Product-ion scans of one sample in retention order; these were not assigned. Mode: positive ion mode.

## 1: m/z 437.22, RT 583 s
428.234 5 | 420.151 32 | 419.116 100 | 418.274 20 | 409.068 9 | 408.219 6 | 404.986 6 | 402.206 4 | 401.108 14 | 394.159 8 | 393.218 20 | 392.134 9 | 391.162 14 | 377.287 4 | 376.344 23 | 375.303 12 | 374.292 5 | 364.051 15 | 363.097 12 | 357.157 4 | 311.019 9 | 170.058 10

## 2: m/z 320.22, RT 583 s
303.114 15 | 302.130 100 | 292.116 6 | 287.995 7 | 285.092 6 | 284.129 5 | 278.139 4 | 276.133 16 | 275.236 3 | 274.094 28 | 273.300 2 | 272.052 3 | 267.216 2 | 262.069 3 | 261.147 4 | 260.192 9 | 258.171 3 | 257.122 2 | 256.126 4 | 246.039 4 | 232.160 3 | 230.214 2

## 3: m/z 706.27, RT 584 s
697.187 3 | 689.089 21 | 688.011 100 | 687.145 5 | 678.382 3 | 670.050 19 | 663.046 4 | 662.223 28 | 661.296 4 | 660.794 3 | 660.138 6 | 652.485 4 | 644.352 7 | 641.950 4 | 632.031 3 | 626.401 6 | 625.176 3 | 618.259 4 | 600.601 3 | 593.497 3 | 552.244 5 | 535.215 3

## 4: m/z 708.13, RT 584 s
699.349 4 | 698.614 8 | 691.089 8 | 690.264 100 | 689.315 45 | 688.759 5 | 685.983 4 | 676.835 4 | 676.034 8 | 675.264 5 | 673.088 6 | 672.273 18 | 664.184 22 | 663.200 16 | 662.165 4 | 661.376 5 | 654.336 4 | 646.079 16 | 645.266 12 | 628.198 4 | 606.298 4 | 567.041 4

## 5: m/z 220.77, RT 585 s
205.051 5 | 204.057 11 | 203.026 94 | 202.054 100 | 193.133 8 | 192.008 17 | 191.060 4 | 188.902 4 | 179.034 17 | 178.023 19 | 176.967 23 | 175.995 12 | 175.019 14 | 174.103 11 | 165.175 5 | 164.047 5 | 163.041 5 | 162.195 6 | 160.986 6 | 160.113 4 | 150.009 5 | 148.064 4

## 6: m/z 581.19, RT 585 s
571.706 10 | 564.184 39 | 563.154 100 | 562.290 58 | 549.100 7 | 548.219 4 | 545.934 7 | 545.014 21 | 544.187 5 | 538.258 9 | 537.187 24 | 536.147 11 | 535.163 10 | 528.121 4 | 527.072 12 | 521.343 5 | 520.154 6 | 519.251 6 | 518.231 4 | 517.245 4 | 501.157 4 | 499.272 4

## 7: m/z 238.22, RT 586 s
221.071 3 | 220.073 27 | 210.166 2 | 206.177 1 | 196.143 3 | 194.150 2 | 193.158 1 | 192.159 4 | 182.089 1 | 178.123 3 | 168.166 2 | 166.000 6 | 129.985 10 | 128.065 100 | 108.877 10 | 85.930 2 | 80.870 3

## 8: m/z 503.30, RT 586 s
494.055 4 | 486.232 38 | 485.158 100 | 471.274 5 | 468.273 7 | 467.123 12 | 460.289 6 | 459.145 21 | 458.193 4 | 457.173 8 | 450.224 3 | 443.293 4 | 442.083 7 | 441.254 5 | 415.157 9 | 397.073 6 | 353.027 5 | 326.970 3 | 308.973 7 | 265.188 6 | 221.139 9 | 177.086 15

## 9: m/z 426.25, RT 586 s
409.148 25 | 408.118 100 | 407.256 2 | 398.211 2 | 394.161 2 | 391.173 5 | 390.263 12 | 383.274 3 | 382.231 13 | 381.198 2 | 380.143 5 | 372.199 2 | 368.063 1 | 367.123 2 | 366.175 3 | 365.147 2 | 364.239 16 | 348.294 2 | 346.228 3 | 318.336 1 | 278.131 1 | 182.104 4

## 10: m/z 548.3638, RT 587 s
539.382 2 | 531.045 24 | 530.138 50 | 516.081 3 | 513.222 6 | 512.146 8 | 505.019 2 | 504.134 9 | 503.207 100 | 502.164 3 | 488.033 2 | 487.295 2 | 486.174 3 | 485.116 4 | 468.202 2 | 459.296 5 | 415.183 4 | 353.099 2 | 309.228 4 | 265.022 4 | 220.970 4 | 176.992 4

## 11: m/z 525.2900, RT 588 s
517.348 3 | 516.599 4 | 508.157 42 | 507.151 100 | 506.526 5 | 497.118 3 | 492.949 7 | 490.092 9 | 489.071 23 | 482.193 10 | 481.167 23 | 480.092 6 | 478.992 8 | 471.047 4 | 466.152 4 | 465.248 3 | 464.368 3 | 463.198 8 | 461.145 6 | 445.162 4 | 434.477 3 | 365.344 3

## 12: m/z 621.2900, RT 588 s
604.227 27 | 603.202 100 | 602.375 3 | 588.985 4 | 586.197 4 | 585.137 7 | 577.185 9 | 575.177 4 | 560.228 10 | 559.322 12 | 549.340 4 | 548.173 3 | 541.159 3 | 500.185 12 | 426.245 19 | 318.310 3 | 305.213 6 | 304.069 8 | 303.152 3 | 259.201 6 | 257.118 3 | 245.234 5

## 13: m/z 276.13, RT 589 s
260.987 6 | 259.075 6 | 258.098 100 | 257.076 4 | 248.201 11 | 244.146 10 | 234.128 12 | 232.087 18 | 231.115 3 | 230.218 18 | 220.200 7 | 218.057 4 | 216.011 6 | 215.136 4 | 214.060 3 | 206.059 5 | 205.108 5 | 203.220 4 | 190.205 3 | 176.159 4 | 175.109 3 | 172.121 6

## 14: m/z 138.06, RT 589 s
119.851 86 | 109.989 35 | 96.924 34 | 95.942 100 | 83.072 3

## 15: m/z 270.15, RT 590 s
253.028 4 | 252.085 99 | 242.095 17 | 234.114 38 | 228.094 4 | 226.102 15 | 224.118 51 | 210.068 32 | 208.110 9 | 202.063 13 | 198.075 9 | 197.038 5 | 196.127 5 | 184.130 10 | 172.086 4 | 171.107 3 | 169.982 100 | 158.003 5 | 134.042 5 | 131.059 3 | 130.027 4 | 105.914 4

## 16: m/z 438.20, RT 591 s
421.214 26 | 420.220 100 | 419.295 17 | 409.157 15 | 408.211 61 | 403.109 7 | 402.111 14 | 395.255 5 | 394.151 18 | 393.150 9 | 392.078 10 | 377.242 15 | 376.220 71 | 333.017 6 | 332.167 16 | 286.292 6 | 258.125 8 | 229.992 7 | 219.145 6 | 218.174 45 | 176.111 7 | 174.084 14

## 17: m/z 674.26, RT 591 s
664.790 9 | 658.213 6 | 657.155 21 | 656.174 100 | 655.293 37 | 652.460 8 | 646.248 7 | 645.212 6 | 642.063 9 | 638.982 8 | 638.185 17 | 630.252 24 | 629.276 14 | 628.163 8 | 615.474 9 | 613.566 7 | 612.076 9 | 611.234 6 | 595.155 7 | 593.979 6 | 585.250 7 | 584.272 5

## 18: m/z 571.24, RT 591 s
562.469 10 | 561.501 6 | 554.126 38 | 553.165 100 | 552.355 32 | 543.200 5 | 539.208 8 | 536.136 13 | 535.101 20 | 534.449 8 | 528.160 10 | 527.166 21 | 526.031 4 | 525.142 6 | 518.069 5 | 517.054 8 | 511.316 5 | 510.185 5 | 509.196 9 | 508.403 6 | 491.281 4 | 451.350 4

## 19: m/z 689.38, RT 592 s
672.146 31 | 671.169 100 | 670.382 6 | 661.707 5 | 661.173 3 | 658.022 3 | 657.122 3 | 654.116 8 | 653.237 19 | 652.457 5 | 645.891 10 | 645.234 26 | 644.282 4 | 643.275 6 | 629.331 6 | 628.353 7 | 627.056 13 | 626.184 3 | 622.534 4 | 609.071 4 | 558.116 3 | 425.271 4

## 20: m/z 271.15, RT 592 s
254.103 7 | 253.026 100 | 243.001 6 | 239.133 5 | 235.134 17 | 229.256 4 | 227.062 5 | 225.075 23 | 215.115 3 | 211.975 2 | 211.048 11 | 208.988 4 | 203.067 2 | 201.927 2 | 199.004 5 | 196.995 3 | 189.046 2 | 185.084 4 | 173.078 2 | 171.050 24 | 170.031 14 | 134.086 2

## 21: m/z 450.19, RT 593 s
440.503 5 | 433.174 32 | 432.181 100 | 431.255 28 | 418.199 6 | 415.119 6 | 414.000 18 | 406.112 15 | 405.162 13 | 404.222 11 | 396.197 5 | 390.364 6 | 388.243 8 | 387.122 5 | 386.230 6 | 380.237 6 | 377.352 5 | 370.399 4 | 330.280 6 | 312.139 5 | 284.192 4 | 250.131 5

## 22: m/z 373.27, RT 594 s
356.140 14 | 355.154 28 | 354.305 2 | 345.023 1 | 341.144 3 | 337.881 1 | 337.150 3 | 330.248 2 | 329.189 3 | 328.172 3 | 327.053 4 | 314.158 2 | 313.162 1 | 312.248 2 | 311.197 2 | 309.102 1 | 188.056 100 | 186.093 1 | 169.988 2 | 156.044 13 | 137.962 8 | 110.101 2

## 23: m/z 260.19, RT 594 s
245.166 3 | 243.034 17 | 242.132 57 | 233.126 3 | 232.062 15 | 230.229 3 | 228.189 3 | 225.170 5 | 224.016 2 | 218.057 48 | 217.248 3 | 216.178 7 | 215.036 4 | 214.084 9 | 206.128 2 | 201.106 5 | 200.127 4 | 176.218 3 | 172.117 2 | 161.921 3 | 158.105 2 | 156.002 100

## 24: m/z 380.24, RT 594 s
371.213 3 | 363.106 13 | 362.133 100 | 352.150 4 | 348.345 3 | 344.913 3 | 344.082 14 | 336.220 9 | 335.136 5 | 334.123 15 | 320.114 6 | 318.207 7 | 315.995 3 | 302.199 2 | 300.174 3 | 223.995 3 | 210.114 13 | 194.132 3 | 181.042 3 | 180.076 42 | 174.009 5 | 162.079 11

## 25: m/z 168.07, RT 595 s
151.080 17 | 149.921 52 | 146.990 6 | 140.921 1 | 139.994 20 | 138.829 2 | 138.069 12 | 136.047 3 | 126.928 3 | 125.988 100 | 125.089 2 | 124.007 12 | 123.094 1 | 121.973 6 | 111.919 2 | 109.959 5 | 108.883 4 | 100.109 1 | 98.030 5 | 95.859 2 | 58.921 1

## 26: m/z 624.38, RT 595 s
615.513 5 | 608.187 4 | 606.989 45 | 606.106 100 | 593.976 3 | 592.227 5 | 589.076 15 | 588.193 14 | 581.272 9 | 580.233 23 | 578.091 7 | 571.367 18 | 570.741 16 | 563.207 4 | 562.205 11 | 561.240 6 | 545.138 4 | 544.294 4 | 543.751 4 | 530.209 3 | 482.712 3 | 450.681 3

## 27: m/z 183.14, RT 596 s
166.017 2 | 164.963 100 | 154.946 3 | 152.956 39 | 147.014 12 | 141.834 12 | 140.944 7 | 139.965 2 | 137.087 5 | 126.994 2 | 125.143 2 | 122.986 9 | 110.887 2 | 107.028 2 | 104.941 2 | 94.975 2 | 92.899 3

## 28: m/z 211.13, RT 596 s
194.050 7 | 192.968 100 | 183.038 9 | 179.114 2 | 175.121 9 | 168.986 11 | 167.025 3 | 166.070 4 | 165.038 7 | 154.806 2 | 152.970 13 | 151.050 12 | 149.014 2 | 146.972 5 | 141.037 3 | 139.115 2 | 133.118 3 | 129.165 4 | 127.154 2 | 111.076 3 | 109.051 3 | 98.918 8

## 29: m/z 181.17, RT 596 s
164.090 56 | 163.016 100 | 153.156 30 | 148.995 7 | 145.041 3 | 139.973 10 | 138.941 21 | 136.998 5 | 136.016 11 | 134.968 14 | 125.128 7 | 123.021 97 | 122.134 3 | 120.907 20 | 111.022 2 | 108.939 4 | 107.960 2 | 96.988 9 | 94.943 2 | 93.079 2 | 80.930 5 | 59.023 3

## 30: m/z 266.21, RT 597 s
255.715 2 | 249.051 9 | 248.088 100 | 238.245 7 | 234.093 6 | 230.173 5 | 224.102 3 | 222.060 9 | 220.145 22 | 206.119 13 | 192.114 24 | 191.105 3 | 180.077 7 | 178.126 6 | 165.967 4 | 164.031 3 | 161.134 3 | 150.060 6 | 133.095 4 | 126.030 3 | 124.099 2 | 122.087 2

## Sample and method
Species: Ircinia campana
MS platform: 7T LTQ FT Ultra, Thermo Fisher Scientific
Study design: Dissolved organic matter in reef seawater was profiled to test how sponge metabolism changes its composition. Seawater entering (inhalant) and exiting (exhalent) two Caribbean sponge species was compared with off reef seawater.
Treatment: exhalent seawater
Material: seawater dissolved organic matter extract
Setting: near-shore hard bottom reef
Method: reverse phase LC, positive ESI, FT-ICR
Study: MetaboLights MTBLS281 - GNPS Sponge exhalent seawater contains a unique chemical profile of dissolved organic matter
